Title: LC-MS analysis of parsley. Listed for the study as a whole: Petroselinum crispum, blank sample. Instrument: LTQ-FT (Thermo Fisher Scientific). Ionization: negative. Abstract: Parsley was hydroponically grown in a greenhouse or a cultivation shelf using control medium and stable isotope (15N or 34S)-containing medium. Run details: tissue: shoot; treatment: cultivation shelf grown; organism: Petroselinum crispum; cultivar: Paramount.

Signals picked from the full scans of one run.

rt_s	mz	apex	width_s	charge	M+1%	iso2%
1796	437.2139	3.2e4	14	1	17	-
1796	218.1035	3.0e4	16	-	-	-
1796	498.2192	2.3e4	14	1	22	-
1798	727.1929	9.2e4	20	1	29	7
1798	391.1609	3.8e4	37	1	23	-
1798	421.0445	3.3e4	20	1	12	-
1802	337.1503	3.1e4	25	1	16	-
1802	449.1664	2.2e4	18	1	19	-
1806	863.2458	1.2e5	10	1	38	12
1806	773.2173	9.8e4	12	1	31	5
1806	341.0910	9.2e4	14	1	11	3
1806	711.2351	6.0e4	16	1	30	7
1806	565.1409	4.0e4	14	1	24	-
1806	494.1150	3.0e4	14	-	-	-
1806	467.0961	2.3e4	12	1	16	29
1808	501.2189	2.2e4	29	1	21	-
1811	279.1085	3.7e4	11	-	-	-
1813	507.2082	4.8e4	13	1	26	-
1815	533.1510	5.3e4	16	1	25	-
1815	907.2724	2.6e4	14	1	42	14
1820	951.2981	3.1e4	12	1	45	15
1820	469.1925	2.3e4	12	1	23	-
1822	839.3187	3.7e4	12	1	40	-
1822	521.1511	2.9e4	15	1	31	-
1822	477.1613	2.2e4	14	1	19	-
1823	395.1921	1.0e5	14	1	16	-
1823	525.2190	2.5e4	12	1	26	-
1829	523.2032	2.6e4	19	-	-	-
1830	775.3239	1.1e5	13	1	31	8
1830	753.2492	3.2e4	11	1	30	-
1832	513.1824	2.4e4	15	1	24	-
1834	761.3450	2.3e4	15	1	25	-
1834	329.0879	2.2e4	15	1	23	-
1836	741.2459	1.2e5	12	1	31	7
1836	893.2926	1.0e5	13	1	42	11
1836	861.2644	3.7e4	12	1	31	-
1836	713.2147	3.1e4	13	1	43	-
1836	1235.4712	2.8e4	10	1	47	-
1836	432.1230	2.1e4	15	1	16	-
1838	301.0564	7.4e4	19	1	13	-
